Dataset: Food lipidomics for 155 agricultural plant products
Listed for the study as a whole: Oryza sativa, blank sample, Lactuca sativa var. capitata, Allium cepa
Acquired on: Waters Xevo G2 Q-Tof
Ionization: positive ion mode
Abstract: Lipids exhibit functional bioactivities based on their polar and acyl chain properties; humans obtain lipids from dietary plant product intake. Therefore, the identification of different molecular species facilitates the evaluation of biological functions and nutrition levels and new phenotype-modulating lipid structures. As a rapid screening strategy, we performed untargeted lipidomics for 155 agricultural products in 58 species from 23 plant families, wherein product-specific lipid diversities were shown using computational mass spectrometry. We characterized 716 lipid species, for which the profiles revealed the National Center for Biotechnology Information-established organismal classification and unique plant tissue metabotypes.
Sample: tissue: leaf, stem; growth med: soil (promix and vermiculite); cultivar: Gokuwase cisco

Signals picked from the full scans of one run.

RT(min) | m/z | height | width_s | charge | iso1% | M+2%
9.26 | 1048.8589 | 2.9e2 | 4 | - | - | -
9.28 | 954.8365 | 1.3e3 | 7 | 1 | 52 | -
9.28 | 893.5489 | 1.2e3 | 7 | 1 | 37 | -
9.28 | 692.6189 | 7.9e2 | 7 | - | - | -
9.28 | 890.7861 | 6.3e2 | 8 | - | - | -
9.28 | 728.7299 | 5.9e2 | 5 | - | - | -
9.28 | 996.8745 | 4.6e2 | 6 | - | - | -
9.28 | 713.4953 | 4.2e2 | 6 | - | - | -
9.28 | 147.9256 | 3.5e2 | 5 | - | - | -
9.29 | 714.5056 | 9.0e2 | 14 | - | - | -
9.29 | 429.3760 | 3.9e2 | 7 | - | - | -
9.31 | 891.7968 | 7.5e2 | 4 | - | - | -
9.31 | 621.6489 | 4.7e2 | 3 | - | - | -
9.31 | 782.5583 | 4.2e2 | 5 | - | - | -
9.31 | 878.7832 | 4.1e2 | 9 | - | - | -
9.31 | 854.7088 | 3.8e2 | 5 | - | - | -
9.31 | 1123.9545 | 3.4e2 | 11 | - | - | -
9.32 | 445.3822 | 3.0e2 | 6 | - | - | -
9.34 | 778.7500 | 7.5e2 | 3 | 1 | 36 | -
9.34 | 425.8074 | 4.2e2 | 9 | - | - | -
9.34 | 890.8015 | 3.9e2 | 4 | - | - | -
9.34 | 1514.3434 | 3.4e2 | 5 | - | - | -
9.35 | 392.2891 | 3.9e2 | 8 | - | - | -
9.35 | 723.6663 | 3.3e2 | 4 | - | - | -
9.36 | 678.6261 | 6.9e2 | 5 | - | - | -
9.36 | 888.7710 | 3.8e2 | 7 | - | - | -
9.36 | 158.1533 | 3.0e2 | 3 | - | - | -
9.36 | 1348.2861 | 5.9e2 | 5 | - | - | -
9.36 | 537.4410 | 5.6e2 | 8 | - | - | -
9.36 | 691.5199 | 4.2e2 | 3 | - | - | -
9.36 | 713.4800 | 3.8e2 | 5 | - | - | -
9.37 | 716.5249 | 5.0e2 | 8 | - | - | -
9.37 | 715.5213 | 4.3e2 | 3 | - | - | -
9.37 | 1371.2871 | 3.1e2 | 2 | - | - | -
9.37 | 167.0307 | 6.8e2 | 3 | - | - | -
9.37 | 907.6483 | 4.4e2 | 3 | - | - | -
9.37 | 1362.3014 | 3.6e2 | 2 | - | - | -
9.37 | 747.6077 | 3.0e2 | 1 | - | - | -
9.37 | 563.5324 | 3.0e2 | 3 | - | - | -
9.38 | 909.6436 | 4.3e2 | 3 | - | - | -
